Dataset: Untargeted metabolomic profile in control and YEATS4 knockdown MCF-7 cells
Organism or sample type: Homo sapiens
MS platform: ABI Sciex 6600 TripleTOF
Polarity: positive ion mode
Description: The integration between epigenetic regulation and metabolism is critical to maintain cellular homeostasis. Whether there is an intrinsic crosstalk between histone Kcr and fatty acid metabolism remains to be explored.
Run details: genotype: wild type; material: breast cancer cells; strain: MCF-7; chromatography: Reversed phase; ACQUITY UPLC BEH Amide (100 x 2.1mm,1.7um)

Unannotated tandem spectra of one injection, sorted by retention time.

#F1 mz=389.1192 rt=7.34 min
strong (>30%): 98.9860 122.0730 152.0570
medium (5-30%): 61.9357 70.0667 72.0963 83.0553 84.0444 101.0620 110.0732 112.0504 130.0644 170.0712 250.0384

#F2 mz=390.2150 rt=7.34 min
strong (>30%): 70.0667 84.0818 102.0520 129.1045 147.1206 152.0674 153.0568 181.0658 198.0957 204.1404 216.1097 261.1550 372.2012 390.2194

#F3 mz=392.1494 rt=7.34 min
strong (>30%): 72.0832 112.0519 149.0240 170.0602
medium (5-30%): 70.0679 71.0655 84.0457 85.0407 86.1028 123.0532 129.1029 130.0532 150.0276 244.1467

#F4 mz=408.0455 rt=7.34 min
strong (>30%): 142.9487 196.0262 208.0990 214.1350 225.1248 253.1324 256.9951 306.0938 408.0472
medium (5-30%): 46.0683 72.0796 112.0533 113.1136 124.9515

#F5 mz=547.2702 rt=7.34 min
strong (>30%): 547.2708
weak (<5%): 49.9866 70.0679 100.0501 129.1157 136.0557 158.0946 175.1245 184.0794 233.0888 259.1467 346.1882 355.1437 529.2569

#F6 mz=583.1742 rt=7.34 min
strong (>30%): 211.0327 231.0528 307.0658 355.0828 362.0577 379.0952 454.1161 508.1364 547.2675
medium (5-30%): 177.0397 261.0664 304.0540 409.1096 484.1254

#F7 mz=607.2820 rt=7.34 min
strong (>30%): 230.1287 283.0273 347.0464 359.1674 377.1849 379.0925 442.2216 454.1341 460.2100 465.2556 478.0990 506.2342 508.1301 607.2802

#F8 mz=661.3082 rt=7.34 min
strong (>30%): 75.9103 123.0594 133.9134 136.0671 152.0605 152.8309 171.2020 184.0680 213.0546 245.0721 247.1114 428.0566 529.2407 539.1019

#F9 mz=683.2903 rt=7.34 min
strong (>30%): 70.0655 428.0566 567.1680 661.2903 661.6193 683.2843
medium (5-30%): 44.9110 116.1015 124.0436 129.9955 134.9253 143.0226 214.0630 299.9826

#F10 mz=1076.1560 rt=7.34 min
strong (>30%): 158.9793 163.1888 182.1985 212.0384 268.8256 271.8549 313.1613 314.8772 341.7987 444.2751 445.2531 665.6052 816.0814 838.8491

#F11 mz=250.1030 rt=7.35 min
strong (>30%): 41.0397 58.9983 70.0243 72.0831 76.0254 81.0704 97.0325 101.0661 112.0190 123.0577 136.0653 168.1137 205.0668 250.1069

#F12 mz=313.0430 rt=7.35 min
strong (>30%): 70.0643 72.0855 91.0570 97.0270 99.0572 111.0320 120.9775 138.0413 150.0273 175.0926 180.0515 250.0824 277.0230 295.0323

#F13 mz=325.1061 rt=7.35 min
strong (>30%): 72.0819 97.0311 112.0517 113.0536 170.0600
medium (5-30%): 110.0715 156.0828
weak (<5%): 69.0329 94.0421 95.0246 98.0346 130.0546 131.0534 184.0773

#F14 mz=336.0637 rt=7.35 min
strong (>30%): 97.0311 123.0593 124.0403 126.0597
medium (5-30%): 84.0443 87.0573 98.0332 104.1064 112.0562 113.0477 133.0624 138.0545 184.9783 202.9812

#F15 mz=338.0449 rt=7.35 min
strong (>30%): 123.0624 124.0418 126.0708 155.0906 204.0397 222.0501
medium (5-30%): 41.9513 68.0521 80.0474 84.0507 97.0297 99.0502 101.0632 102.8912

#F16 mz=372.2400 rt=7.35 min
strong (>30%): 129.1027 136.0620 147.0812 204.0357 244.1420 275.1805 354.2248 355.1167
medium (5-30%): 44.0514 45.0334 46.0673 47.0608 70.0701 78.0160

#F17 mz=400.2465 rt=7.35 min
strong (>30%): 97.0297 102.0575 136.0637 137.0688 250.1047 251.1058
medium (5-30%): 98.0388 103.0609 127.0859 145.0363 229.1402 312.1768 329.2059 383.2240

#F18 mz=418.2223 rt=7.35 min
strong (>30%): 418.2213
medium (5-30%): 70.0713 102.0603 111.1001 112.0904 115.0558 136.0637 175.1317 188.0646 206.0743 344.1850 383.1800 384.1599 400.2489

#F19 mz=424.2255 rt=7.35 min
strong (>30%): 304.1736
medium (5-30%): 70.0666 71.0523 85.0315 97.0311 100.0781 120.9698 136.0702 175.1242 185.0414 274.1650 283.0198 284.1416 424.2294

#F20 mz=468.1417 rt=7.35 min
strong (>30%): 136.0637 152.0585 348.0834
medium (5-30%): 51.0805 75.0592 97.0311 113.0760 171.0841 206.0642 254.9464 304.1638 370.0348 379.1330 468.1361

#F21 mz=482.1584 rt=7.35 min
strong (>30%): 136.0702 148.0440 157.0641 204.0979
medium (5-30%): 74.9630 81.0274 114.0570 126.0597 133.0640 134.0320 147.0676 152.0585 162.0237 171.0841

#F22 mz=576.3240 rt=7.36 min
strong (>30%): 576.3176
medium (5-30%): 356.2113 373.2344 444.0552 479.2821
weak (<5%): 47.9714 152.0655 204.0939 213.1364 264.1200 289.0379 355.2200 402.2420 422.1623

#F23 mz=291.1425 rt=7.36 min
strong (>30%): 70.0679 116.0743
medium (5-30%): 72.0844 88.0437 113.0748 115.0907 133.1016 134.0485 158.0982 159.0822 176.0743 246.1183 291.1424

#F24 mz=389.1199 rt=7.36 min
strong (>30%): 122.0746 123.0580 152.0571 268.0497
medium (5-30%): 44.0478 66.0579 71.0892 97.0299 111.0515 129.0567 145.0721 146.0691 170.0694 250.0407

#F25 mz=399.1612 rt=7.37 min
strong (>30%): 97.0285 136.0656 250.1007
medium (5-30%): 102.0563 298.1065

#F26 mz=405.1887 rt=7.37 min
strong (>30%): 136.0656 250.1007
medium (5-30%): 84.0496 97.0341 102.0563 130.0532 147.0781 158.0929 175.1227 244.1337 253.0766 264.1068 290.1553 298.1089

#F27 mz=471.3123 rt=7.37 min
strong (>30%): 72.0833
medium (5-30%): 84.0818 91.0451 123.0564 130.0500 208.0667 225.1017 226.1699 273.1171 291.1280 325.2432 372.2475 471.3139

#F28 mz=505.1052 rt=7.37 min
strong (>30%): 152.0605
medium (5-30%): 136.0656 137.0625 243.0632 245.0678 364.0770 471.3078

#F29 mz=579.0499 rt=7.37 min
strong (>30%): 70.0656 72.0797 83.0848 84.9345 97.0313 110.0703 120.0675 137.9986 144.0700 151.0087 152.0640 222.0987 243.1115 283.0346

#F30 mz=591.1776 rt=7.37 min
strong (>30%): 171.0826 244.0436 252.2143 591.1702
medium (5-30%): 72.0833 126.9451 177.0435 183.1540 230.1544 243.0479 248.0579 250.1007 300.9352 313.1639

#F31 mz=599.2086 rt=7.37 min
strong (>30%): 295.0980 323.1026 452.1569 581.2109 599.2034
medium (5-30%): 47.9053 70.0656 116.9374 120.0829 171.8500 259.1038 340.1303 553.2049 591.3069

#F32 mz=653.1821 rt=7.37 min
strong (>30%): 171.0826 591.1736
medium (5-30%): 421.1069 487.1205 653.1734
weak (<5%): 130.0548 177.0416 243.0632 323.0925 337.0788 346.0628 347.1225 349.1494 384.0753

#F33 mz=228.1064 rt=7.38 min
strong (>30%): 84.0830 95.0658 98.9748 112.0637 114.9564 131.0696 139.0604 139.9418 143.8186 144.0783 148.8112 151.0483 165.0394 200.0308

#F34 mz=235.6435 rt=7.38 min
strong (>30%): 70.0667 72.0820 84.0830 129.1028
medium (5-30%): 98.0583 123.0609
weak (<5%): 42.0333 56.0503 57.0564 102.0590 130.0579 136.9356 147.1154 153.8576

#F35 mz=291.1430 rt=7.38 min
strong (>30%): 70.0667 116.0742
medium (5-30%): 88.0410 115.0906 134.0484 158.0609 159.0820 176.0741 246.1159 291.1397
weak (<5%): 113.0731 131.0470

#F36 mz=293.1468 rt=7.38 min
strong (>30%): 70.0667 116.0757 176.0760
medium (5-30%): 71.0690 72.0808 88.0357 113.0716 115.0921 117.0756 131.0519 132.0706 158.0980 159.0785 246.1181

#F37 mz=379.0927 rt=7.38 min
strong (>30%): 167.0750
medium (5-30%): 125.0504 152.0621
weak (<5%): 70.0690 84.0469 87.1059 95.9723 104.0520 113.0492 120.0458 122.8973 123.0625 130.0531 132.1013

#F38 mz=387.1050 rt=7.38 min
strong (>30%): 122.0776 129.1028 136.0654 164.0875 167.0732 174.0455 175.0481 184.0831 224.0232 255.1620 272.1746
medium (5-30%): 79.9834 119.0163 120.0227

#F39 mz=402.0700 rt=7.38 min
strong (>30%): 44.0514 70.0667 97.0284 110.0701 112.0518 136.0638 142.0293 251.1016
medium (5-30%): 52.8994 74.0230 97.9095 98.9832 102.0561 103.0610

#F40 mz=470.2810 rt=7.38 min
strong (>30%): 84.0817 130.0531 208.0705 238.0800 274.1071 386.1157 434.1402 470.2796
medium (5-30%): 110.0628 112.0533 171.0788 179.0498 226.0809 243.0652

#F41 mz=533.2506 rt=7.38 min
strong (>30%): 152.0638 170.0656 348.0837 364.0739 456.8993
medium (5-30%): 44.9562 72.0820 110.0642 136.0720 143.0209 184.0888 209.9947 226.0809 232.1541

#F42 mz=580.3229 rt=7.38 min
strong (>30%): 67.8795 70.0667 86.0141 111.0351 129.0773 173.1363 204.1001 205.0992 206.1552 211.0326 267.1092 308.1008 351.9566 466.0043

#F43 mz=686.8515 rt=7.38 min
strong (>30%): 152.0586 262.2256 297.9752 314.9792 364.0739 451.0364 564.0793 565.0745
medium (5-30%): 174.9031 184.0755 212.1611 220.1007 224.0695 230.0923

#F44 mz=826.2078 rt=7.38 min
strong (>30%): 686.1486 686.8519 704.1563
medium (5-30%): 42.9908 72.0808 90.0541 136.0720 146.1301 190.8115 200.0308 200.8406 225.7619 232.0535 232.7905

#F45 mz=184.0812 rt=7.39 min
strong (>30%): 86.0988 98.9887 125.0048
medium (5-30%): 45.0363 56.0503 60.0816 71.0749 104.1108 184.0792
weak (<5%): 166.0719

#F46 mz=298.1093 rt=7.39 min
strong (>30%): 71.0737 86.1014 98.9845 125.0032 136.0637 136.9356
medium (5-30%): 56.0524 60.0871 61.0133 70.0655 75.0117 88.0277 145.0397 193.1227

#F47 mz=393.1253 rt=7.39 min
strong (>30%): 123.0593
medium (5-30%): 97.0325 99.0586 170.0655 171.0860 313.3276 376.2680
weak (<5%): 44.0514 73.0853 80.0550 108.8717 112.0265 116.0529 143.1200

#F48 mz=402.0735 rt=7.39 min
strong (>30%): 44.0496 97.0298 134.9904 142.0326 251.1015
medium (5-30%): 70.0666 72.0831 112.0517 129.0565 136.0621 137.0738 250.1092 287.9924 316.0550

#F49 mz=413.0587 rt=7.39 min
strong (>30%): 97.0312 123.0609
medium (5-30%): 69.0376 70.0690 79.0197 104.1079 116.0469 130.0546 136.0670 137.0688 142.0293 147.8561 160.8791 167.0404

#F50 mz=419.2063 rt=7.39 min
strong (>30%): 71.0867 149.0307 175.1243 290.1573 304.1713
medium (5-30%): 60.0555 70.0655 97.0312 115.0875 116.0696 145.0549 158.1015 278.0837 401.1943

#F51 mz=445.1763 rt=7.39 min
strong (>30%): 112.0547 223.0923
medium (5-30%): 70.0678 102.0618 110.0686 113.0537 136.0293 152.0620 153.0636 163.0683 175.0982 191.9760 195.0277 204.1201

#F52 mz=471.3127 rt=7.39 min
strong (>30%): 72.0819 471.3071
medium (5-30%): 84.0791 208.0684 225.0972 372.2415
weak (<5%): 70.0678 85.0860 197.1393 226.1653 237.0987 255.1081 273.1283 291.1420

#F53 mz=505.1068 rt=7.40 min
strong (>30%): 152.0603
medium (5-30%): 72.0843 97.0325 136.0686 184.0831 364.0791 387.1242 399.1926 471.2979

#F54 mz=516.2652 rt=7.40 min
strong (>30%): 136.0670 152.0551 175.1280 401.2281
medium (5-30%): 45.0099 86.0988 97.0242 112.0503 127.0938 181.0959 207.1329 209.1056 348.0914 364.0657

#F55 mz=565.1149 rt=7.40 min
strong (>30%): 436.1130
medium (5-30%): 177.0358 203.1074 209.0629 211.0305 231.0483 235.0236 258.0706 260.0816 333.0754 361.0820 401.2337 414.0273 490.1175

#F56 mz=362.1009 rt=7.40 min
strong (>30%): 150.0842
weak (<5%): 147.0829 266.1132

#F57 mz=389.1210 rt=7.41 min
strong (>30%): 122.0729 152.0569
medium (5-30%): 150.0808 170.0728 268.0471

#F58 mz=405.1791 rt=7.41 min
strong (>30%): 130.0562 147.0778 152.0603
medium (5-30%): 60.0468 70.0655 71.0867 81.0464 84.0443 91.0262 97.0312 112.0666 129.0549 148.0612 149.0290

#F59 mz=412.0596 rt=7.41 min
strong (>30%): 130.0546 136.0654 216.0950 234.1110 291.0749
medium (5-30%): 54.0070 76.0205 97.0325 122.0791 129.1044 140.0614 179.0535 206.1208 245.0740

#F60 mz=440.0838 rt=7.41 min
strong (>30%): 55.9167 70.0655 71.0630 72.0831 79.1135 84.0443 97.0284 100.0767 130.0546 134.0451 136.0703 150.0877 208.0644 243.0475

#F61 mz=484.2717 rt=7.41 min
strong (>30%): 272.1397 484.2703
medium (5-30%): 70.0678 92.8954 118.9350 130.0562 138.0017 152.0673 155.0679 166.8988 168.9859 255.1126 309.9709 409.1007

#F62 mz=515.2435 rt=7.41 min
strong (>30%): 43.0433 58.0501 134.1574 136.0391 143.0242 156.8951 184.0678 191.0716 206.8923 223.0839 231.7602 242.8263 244.9882 351.1528

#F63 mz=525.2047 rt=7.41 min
strong (>30%): 120.0473
medium (5-30%): 136.0670 168.0719 214.0875 343.1274 388.1452
weak (<5%): 137.0721 145.9619 147.0829 179.0234 185.9449 196.0752 259.1170 266.1247

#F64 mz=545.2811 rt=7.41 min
strong (>30%): 301.2103 545.2764
medium (5-30%): 47.9646 70.0690 95.9791 129.0070 141.1396 147.0659 152.0603 196.0260 204.0960 283.1878 348.9966 527.1182

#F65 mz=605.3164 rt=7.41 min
strong (>30%): 476.1063 543.0930
medium (5-30%): 147.0983 152.0569 168.9220 178.1145 190.8464 206.9630 233.1530 233.9132 247.1089 260.8459 299.0216 301.1957

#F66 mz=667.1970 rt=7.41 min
strong (>30%): 233.0886 429.0541 430.0677 431.0563 471.1057 476.1093 527.0989 538.1458 543.1061 605.1619 637.8228
medium (5-30%): 45.9834 70.0643 136.0654

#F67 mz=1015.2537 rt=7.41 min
strong (>30%): 103.9287 173.1141 187.1254 194.1886 212.9970 272.1653 274.1512 294.0050 316.1000 319.3189 363.2912 407.9957 433.8912 840.9500

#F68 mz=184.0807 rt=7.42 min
strong (>30%): 86.0990 98.9875 125.0050
medium (5-30%): 45.0354 60.0828 71.0762 104.1124 166.0703

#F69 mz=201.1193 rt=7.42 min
strong (>30%): 86.0976 98.9875 125.0034
medium (5-30%): 56.0483 60.0850 70.0691 71.0750 84.0496 99.9813 104.1138 166.0722 184.0795

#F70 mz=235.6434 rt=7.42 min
strong (>30%): 70.0656 72.0833 84.0831
medium (5-30%): 98.0612 129.1062 130.0532

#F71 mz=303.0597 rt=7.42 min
strong (>30%): 60.0567 61.0189 69.0354 70.0668 72.0809 80.9631 84.0831 85.0446 88.1017 96.0454 97.0313 129.1030 140.0783 151.0484

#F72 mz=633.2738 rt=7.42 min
strong (>30%): 165.1444 374.9558 509.1066 633.2781
medium (5-30%): 112.0326 153.9659 179.0387 191.9082 201.0938 225.1376 273.0591 276.8856 294.0223 348.0972

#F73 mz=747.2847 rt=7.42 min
strong (>30%): 180.0915
medium (5-30%): 152.0588 312.7960 444.0473 544.2604 606.1036 700.5928

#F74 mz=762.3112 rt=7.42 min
strong (>30%): 204.0984 309.1406
medium (5-30%): 106.0529 126.0568 186.0852 274.1074 291.1305 292.1120 366.1582 471.2102 657.2709

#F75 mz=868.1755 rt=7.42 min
strong (>30%): 361.1627 428.0510 868.1638
medium (5-30%): 42.9669 102.9185 126.0568 157.1983 186.0679 204.0903 259.0699 309.1406 364.0771 367.0920 657.2421

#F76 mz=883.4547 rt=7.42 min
strong (>30%): 70.0656 74.9802 86.0963 133.0627 245.1074 309.1455 314.1371 340.6930 361.1440 377.4035 395.1042 413.1277 473.2442 868.1597

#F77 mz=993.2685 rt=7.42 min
strong (>30%): 993.2832
medium (5-30%): 340.9265 464.1471 566.2149 646.2026 864.2138
weak (<5%): 105.0869 136.0607 150.0104 154.1438 180.1103 191.0894 193.8365 199.9197

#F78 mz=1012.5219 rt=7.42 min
strong (>30%): 839.4440 900.2570 993.2744 993.4914
medium (5-30%): 136.0803 143.8795 153.8613 274.0981 280.0140 283.1150 295.8445 315.0645 333.3325 362.1034

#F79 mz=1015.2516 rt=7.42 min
strong (>30%): 85.0511 274.1400 1012.5096 1015.2572
medium (5-30%): 42.9043 64.0617 68.9116 172.9812 224.1224 252.0582 256.2118 284.1232 346.1413 351.1007

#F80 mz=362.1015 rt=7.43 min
strong (>30%): 150.0825
weak (<5%): 147.0864 285.0237

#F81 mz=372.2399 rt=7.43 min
strong (>30%): 70.0655 101.0605 112.0473 129.0996 130.0594 150.0842 163.0432 226.1612
medium (5-30%): 46.0673 84.0907 89.0393 110.0745 111.0632 115.0091

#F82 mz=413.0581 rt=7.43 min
strong (>30%): 97.0312 123.0593
medium (5-30%): 69.0329 70.0702
weak (<5%): 116.0726 129.1076 130.0530 136.0621 137.0656 140.0249 142.0561 147.9638 154.9752 165.2037

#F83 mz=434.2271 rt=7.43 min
strong (>30%): 70.0690 86.0962 123.0593 129.1044 135.9769 145.8465 156.0706 159.1033 175.1187 176.1282 187.0812 237.1571 245.1026 416.2121

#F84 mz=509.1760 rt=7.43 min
strong (>30%): 156.0706 174.0825 179.0535 233.0650 344.0939
medium (5-30%): 52.0210 70.0667 74.9351 98.1098 147.1154 308.0908 362.1270 416.1204 434.1460

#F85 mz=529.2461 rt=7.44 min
strong (>30%): 187.1139 205.1253
medium (5-30%): 82.0668 97.0353 127.0146 136.0670 141.1046 142.0711 158.0220 168.0810 170.0839 174.0881 223.0923 460.7766

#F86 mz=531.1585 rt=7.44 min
strong (>30%): 184.0812
medium (5-30%): 136.0654 187.1119 513.2269

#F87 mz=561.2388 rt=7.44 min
strong (>30%): 86.1119 184.0793 250.1004 298.1061 318.1397 407.2495 543.2273
medium (5-30%): 60.9530 70.0643 122.8365 178.2027 197.1965 204.0920 210.1637

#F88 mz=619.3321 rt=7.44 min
strong (>30%): 619.3322
weak (<5%): 84.0469 96.0315 118.8906 129.1108 151.8576 171.0842 175.0741 187.0793 200.1102 202.9412 407.1758 408.6943 491.2383

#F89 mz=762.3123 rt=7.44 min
strong (>30%): 204.0900 309.1401
medium (5-30%): 106.0528 126.0598 186.0810 274.1047 291.1420 292.1140 366.1442 471.2065 657.2771

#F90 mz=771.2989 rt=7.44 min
strong (>30%): 771.3094
medium (5-30%): 70.0655 72.0832 126.0582 186.0830 204.0981 309.1426 762.4128
weak (<5%): 64.0110 125.0771 143.0309 203.1074 213.0914 274.1024

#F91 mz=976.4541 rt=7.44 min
strong (>30%): 771.3094 976.4473
medium (5-30%): 151.9252 156.8300 204.0940 214.8037 226.1295 294.1858 352.8034 379.7929 400.2660 445.2201 471.9725 528.2094
